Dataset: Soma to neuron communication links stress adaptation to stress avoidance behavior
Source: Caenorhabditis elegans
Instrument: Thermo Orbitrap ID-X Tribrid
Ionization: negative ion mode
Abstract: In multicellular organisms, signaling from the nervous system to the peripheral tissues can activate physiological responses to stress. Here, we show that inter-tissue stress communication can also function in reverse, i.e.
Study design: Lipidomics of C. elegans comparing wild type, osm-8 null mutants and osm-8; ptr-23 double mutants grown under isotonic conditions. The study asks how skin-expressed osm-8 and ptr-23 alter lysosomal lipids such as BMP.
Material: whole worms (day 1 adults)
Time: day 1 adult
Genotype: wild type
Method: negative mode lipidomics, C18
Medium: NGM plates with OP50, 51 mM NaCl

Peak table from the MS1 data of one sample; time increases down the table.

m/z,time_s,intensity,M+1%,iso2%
515.2859,878,8.5e4,-,-
409.3319,878,5.6e4,-,-
772.5849,880,1.9e5,46,-
830.6267,880,1.8e5,37,-
776.5589,880,1.1e5,-,-
561.2913,880,6.7e4,-,-
391.2332,880,5.7e4,-,-
816.5749,881,1.1e5,58,-
834.6412,881,9.1e4,-,-
882.6207,881,5.7e4,-,-
605.4784,884,5.3e5,43,-
637.5043,884,3.7e5,48,-
784.5843,884,2.4e5,-,-
731.5696,884,2.1e5,44,-
780.5537,886,4.9e5,56,10
844.6057,886,2.5e5,53,-
858.6764,886,1.3e5,-,-
858.6663,886,1.2e5,-,-
323.1498,886,5.2e4,-,-
667.5512,887,1.6e5,39,-
940.6242,890,3.5e5,53,19
740.5598,890,3.4e5,47,-
642.5677,890,2.3e5,47,-
689.5301,890,1.7e5,-,-
843.6551,890,1.4e5,-,-
325.1655,890,1.2e5,-,-
861.5965,890,9.1e4,67,-
325.3110,890,5.4e4,-,-
300.1532,890,5.1e4,-,-
572.4318,892,2.7e5,39,-
896.6369,892,1.0e5,48,-
814.5938,892,8.4e4,-,-
535.3121,892,5.9e4,-,-
682.5984,894,3.8e5,49,-
640.5518,894,2.3e5,53,-
828.6114,894,1.6e5,-,-
580.5302,894,1.1e5,-,-
704.5230,895,3.7e5,44,-
800.5800,895,1.0e5,63,-
674.5124,897,3.5e5,-,-
